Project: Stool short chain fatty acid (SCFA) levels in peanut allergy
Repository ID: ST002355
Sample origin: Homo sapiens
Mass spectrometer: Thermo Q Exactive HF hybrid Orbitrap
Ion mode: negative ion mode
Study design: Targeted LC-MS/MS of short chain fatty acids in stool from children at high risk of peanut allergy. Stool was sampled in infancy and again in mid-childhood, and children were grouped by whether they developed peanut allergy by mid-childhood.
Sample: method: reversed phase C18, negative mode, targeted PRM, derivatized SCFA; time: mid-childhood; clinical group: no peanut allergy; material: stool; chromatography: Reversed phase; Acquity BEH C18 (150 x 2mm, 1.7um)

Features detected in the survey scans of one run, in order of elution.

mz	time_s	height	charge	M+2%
171.0402	483	5.3e4	-	-
293.1159	483	4.9e4	-	-
231.0630	483	4.6e4	-	-
156.0769	483	4.7e4	-	-
311.1012	483	5.5e4	-	-
281.0795	483	5.4e4	-	-
321.1317	483	5.3e4	-	-
281.0895	483	5.3e4	-	-
185.0674	483	5.3e4	-	-
341.1117	483	5.2e4	-	-
216.0775	483	5.1e4	-	-
231.0525	483	5.1e4	-	-
154.0401	483	5.1e4	-	-
230.0782	483	5.0e4	-	-
360.1428	483	5.0e4	-	-
266.1049	483	4.9e4	-	-
276.0741	483	4.9e4	-	-
296.1001	483	4.8e4	-	-
198.0668	483	4.8e4	-	-
199.0985	483	4.8e4	-	-
257.0895	483	4.7e4	-	-
336.1327	483	4.7e4	-	-
318.1211	483	4.7e4	-	-
177.0663	483	4.6e4	-	-
156.0307	483	4.6e4	-	-
284.1153	483	4.4e4	-	-
236.0940	483	4.4e4	-	-
196.0834	483	4.4e4	-	-
349.1170	483	4.2e4	-	-
352.1276	483	4.2e4	-	-
357.1432	483	4.2e4	-	-
218.0568	483	4.1e4	-	-
301.1167	483	4.0e4	-	-
341.1480	484	3.9e4	-	-
273.0743	484	4.6e4	-	-
266.0795	484	4.3e4	-	-
334.1270	484	4.3e4	-	-
263.1151	484	4.1e4	-	-
299.1009	485	4.4e4	-	-
281.9501	486	3.7e4	-	-
167.0355	486	3.6e4	-	-
202.0820	486	4.1e4	-	-
305.1369	486	4.1e4	-	-
185.0576	486	4.0e4	-	-
363.1326	486	3.6e4	-	-
200.0824	488	4.2e4	-	-
337.1267	488	3.4e4	-	-
281.0794	488	3.5e4	-	-
166.9235	488	3.3e4	-	-
184.0357	488	3.6e4	-	-
308.1002	489	4.8e4	-	-
282.0845	489	3.5e4	-	-
249.0740	490	3.7e4	-	-
155.9905	490	3.7e4	-	-
178.0251	490	3.2e4	-	-
291.0849	490	4.9e4	-	-
178.9771	490	3.3e4	-	-
213.0628	490	4.9e4	-	-
233.0870	490	4.8e4	-	-
277.0094	491	5.3e4	-	-
260.0901	492	5.4e4	-	-
180.0883	492	5.0e4	-	-
356.1478	492	4.8e4	-	-
263.1150	492	4.7e4	-	-
344.1478	492	4.7e4	-	-
263.1051	492	4.6e4	-	-
151.0252	492	4.4e4	-	-
199.0984	492	4.3e4	-	-
228.1254	492	4.1e4	-	-
255.0735	492	5.1e4	-	-
298.1421	492	5.0e4	-	-
189.0605	492	5.0e4	-	-
233.1153	492	4.8e4	-	-
216.0776	492	4.8e4	-	-
182.0928	493	3.9e4	-	-
293.1268	494	4.9e4	-	-
303.0849	494	4.1e4	-	-
215.0337	494	3.9e4	-	-
279.1212	494	3.8e4	-	-
170.0352	494	5.4e4	-	-
205.9659	494	4.2e4	-	-
327.0325	494	5.2e4	-	-
323.0747	494	4.9e4	-	-
323.0842	494	4.8e4	-	-
199.0833	495	5.1e4	-	-
266.0796	495	4.8e4	-	-
345.1319	495	5.3e4	-	-
343.1161	495	5.3e4	-	-
349.1270	495	5.1e4	-	-
229.0918	495	5.0e4	-	-
315.1326	495	4.8e4	-	-
251.0686	495	4.7e4	-	-
259.1314	495	4.2e4	-	-
205.0920	495	4.1e4	-	-
348.1328	496	4.9e4	-	-
175.0506	496	4.9e4	-	-
324.1324	496	4.7e4	-	-
241.0497	496	4.7e4	-	-
236.0940	496	4.5e4	-	-
249.0740	496	4.4e4	-	-
298.1423	496	4.1e4	-	-
281.0794	496	4.1e4	-	-
273.0744	497	4.9e4	-	-
334.1271	498	5.4e4	-	-
353.1120	498	4.8e4	-	-
363.1327	498	4.8e4	-	-
295.1159	498	4.1e4	-	-
305.1269	499	5.0e4	-	-
233.9843	499	4.0e4	-	-
175.9587	499	4.1e4	-	-
264.0845	500	5.2e4	-	-
212.9826	500	4.6e4	-	-
233.9304	500	4.8e4	-	-
185.0577	500	4.7e4	-	-
257.1335	500	4.4e4	-	-
277.0094	500	4.2e4	-	-
323.0748	501	4.2e4	-	-
225.0546	501	5.3e4	-	-
227.1072	501	4.0e4	-	-
363.1327	501	5.4e4	-	-
349.1270	501	5.2e4	-	-
279.1212	501	5.0e4	-	-
302.1260	501	4.9e4	-	-
381.1433	501	4.7e4	-	-
221.0872	501	4.5e4	-	-
301.1167	501	5.3e4	-	-
178.0251	501	4.5e4	-	-
324.1324	501	4.5e4	-	-
176.0225	502	5.3e4	-	-
209.0577	502	5.1e4	-	-
323.1012	502	5.2e4	-	-
213.0540	502	5.0e4	-	-
344.1478	502	5.0e4	-	-
230.0781	502	4.8e4	-	-
266.1049	502	5.3e4	-	-
180.0883	502	5.2e4	-	-
191.0762	504	4.8e4	-	-
233.9305	504	4.5e4	-	-
285.9087	505	4.3e4	-	-
225.8969	505	4.2e4	-	-
360.1429	505	5.1e4	-	-
199.0828	505	5.1e4	-	-
334.1271	505	4.4e4	-	-
280.1317	505	3.9e4	-	-
236.0940	506	5.2e4	-	-
295.1161	506	4.6e4	-	-
205.0919	506	4.3e4	-	-
241.0497	506	4.7e4	-	-
229.1092	507	3.9e4	-	-
350.1373	507	4.2e4	-	-
184.9153	507	4.1e4	-	-
209.0577	507	3.7e4	-	-
200.0824	507	3.6e4	-	-
233.9844	507	4.9e4	-	-
352.1165	507	4.5e4	-	-
243.0630	508	5.4e4	-	-
362.1486	508	4.1e4	-	-
299.1009	508	4.0e4	-	-
240.0738	509	4.9e4	-	-
259.1313	509	4.6e4	-	-
202.0819	509	4.1e4	-	-
301.1167	509	3.8e4	-	-
180.0884	509	4.7e4	-	-
279.0848	509	4.5e4	-	-
323.1013	509	3.6e4	-	-
233.1545	509	4.3e4	-	-
291.0849	509	4.3e4	-	-
282.0845	509	4.0e4	-	-
218.0568	509	3.9e4	-	-
198.0668	509	3.9e4	-	-
167.0355	510	4.9e4	-	-
263.1151	510	4.6e4	-	-
195.0598	510	3.9e4	-	-
334.1271	511	5.0e4	-	-
199.0833	511	4.9e4	-	-
271.1055	511	4.1e4	-	-
329.1007	511	3.9e4	-	-
239.1148	511	4.5e4	-	-
225.8970	511	3.8e4	-	-
282.1208	512	3.5e4	-	-
281.0896	512	5.5e4	-	-
334.1167	512	5.4e4	-	-
301.1168	512	5.4e4	-	-
337.1534	512	5.3e4	-	-
244.1030	512	4.8e4	-	-
298.1422	512	4.2e4	-	-
352.1277	513	4.9e4	-	-
310.9313	513	3.5e4	-	-
185.0675	513	5.1e4	-	-
243.0632	513	5.0e4	-	-
362.1486	513	4.9e4	-	-
335.1111	513	4.8e4	-	-
350.1484	513	4.7e4	-	-
302.1259	513	4.6e4	-	-
175.0506	513	4.5e4	-	-
329.1368	513	5.1e4	-	-
349.1171	513	4.5e4	-	-
175.9587	513	4.2e4	-	-
263.1150	513	4.1e4	-	-
265.1208	514	4.3e4	-	-
